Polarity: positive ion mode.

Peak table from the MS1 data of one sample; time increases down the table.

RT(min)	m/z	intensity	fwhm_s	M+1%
3.15	700.161	3.8e1	3	-
3.15	701.149	1.0e1	2	-
3.15	117.934	9.1e0	5	-
3.17	141.963	3.7e1	59	-
3.18	169.985	1.2e1	3	-
3.19	261.148	1.1e1	5	-
3.20	130.070	1.7e1	3	-
3.20	111.985	1.5e1	4	-
3.21	146.066	3.7e1	3	-
3.21	145.936	1.2e1	8	-
3.21	420.157	1.5e1	3	-
3.22	140.049	1.0e1	3	-
3.23	307.175	5.1e1	4	-
3.25	112.958	1.2e1	4	-
3.25	166.090	1.1e1	4	-
3.26	115.079	1.0e1	4	-
3.27	111.018	2.3e1	3	-
3.29	332.198	1.1e1	4	-
3.30	359.234	4.6e1	2	-
3.30	110.018	1.4e1	7	-
3.30	102.018	1.3e1	5	-
3.32	277.120	1.8e1	2	-
3.32	102.014	1.4e1	5	-
3.32	111.020	2.7e1	17	-
3.34	261.146	3.6e1	3	-
3.36	114.971	1.0e1	8	-
3.37	730.165	2.3e1	4	26
3.37	563.145	1.2e1	4	-
3.37	405.228	1.0e1	3	-
3.37	128.954	4.5e1	22	-
3.37	599.169	3.5e1	5	-
3.40	582.167	1.3e1	3	-
3.41	130.012	1.4e1	6	-
3.42	169.987	1.2e1	5	-
3.44	128.952	3.5e1	5	-
3.45	156.966	1.4e1	2	-
3.48	186.959	3.7e1	27	-
3.49	111.990	1.4e1	3	-
3.49	115.967	1.0e1	11	-
3.52	102.016	1.0e1	6	-
3.54	130.163	1.0e1	4	-
3.55	141.960	3.2e1	6	16
3.56	117.094	1.7e1	3	-
3.57	279.142	3.9e1	2	-
3.59	295.133	3.5e1	3	-
3.59	115.971	1.0e1	4	-
3.60	608.103	4.6e1	3	-
3.60	1214.225	3.5e1	3	-
3.60	680.075	2.7e1	2	61
3.60	436.174	1.6e1	4	-
3.60	564.150	1.3e1	4	-
3.61	563.138	5.4e1	3	-
3.61	693.074	3.7e1	4	-
3.62	338.553	1.8e1	4	-
3.64	171.992	1.0e1	4	-
3.64	114.973	1.5e1	5	-
3.65	102.013	1.1e1	10	-
3.68	128.955	3.8e1	14	-
3.69	186.960	3.3e1	15	-
3.70	111.020	3.7e1	11	-
3.70	169.980	1.1e1	7	-
3.71	773.221	2.3e1	4	-
3.72	743.205	3.7e1	3	-
3.72	102.018	1.3e1	12	-
3.73	130.008	1.4e1	7	-
3.74	111.989	1.6e1	5	-
3.74	115.969	1.3e1	7	-
3.74	171.998	1.0e1	3	-
3.75	112.018	1.4e1	5	-
3.75	145.933	1.4e1	15	-
3.77	406.169	2.7e1	13	-
3.78	634.560	2.0e1	4	-
3.79	608.606	4.4e1	4	70
3.79	582.874	3.9e1	3	-
3.79	596.158	2.6e1	5	-
3.79	724.073	2.0e1	6	-
3.80	603.136	5.0e1	8	-
3.80	1213.232	1.6e1	3	-
3.80	676.098	1.4e1	5	-
3.81	318.034	2.1e1	4	-
3.81	600.123	1.9e1	5	-
3.81	629.136	1.7e1	5	65
3.81	581.560	1.5e1	3	-
3.81	605.114	1.2e1	4	-
3.81	924.134	2.0e1	3	-
3.81	610.118	1.7e1	4	-
3.86	186.961	2.6e1	7	-
3.86	169.981	1.2e1	6	-
3.86	636.078	1.7e1	6	-
3.87	158.006	3.2e1	11	-
3.88	600.599	1.0e1	7	-
3.89	592.110	1.8e1	2	-
3.92	723.102	2.2e1	5	-
3.92	227.167	1.3e1	3	-
3.92	209.159	4.2e1	3	-
3.92	644.153	3.8e1	3	-
3.92	663.091	1.5e1	4	-
3.92	332.540	1.2e1	3	-
3.93	633.146	5.0e1	4	-
3.93	627.162	3.4e1	5	-
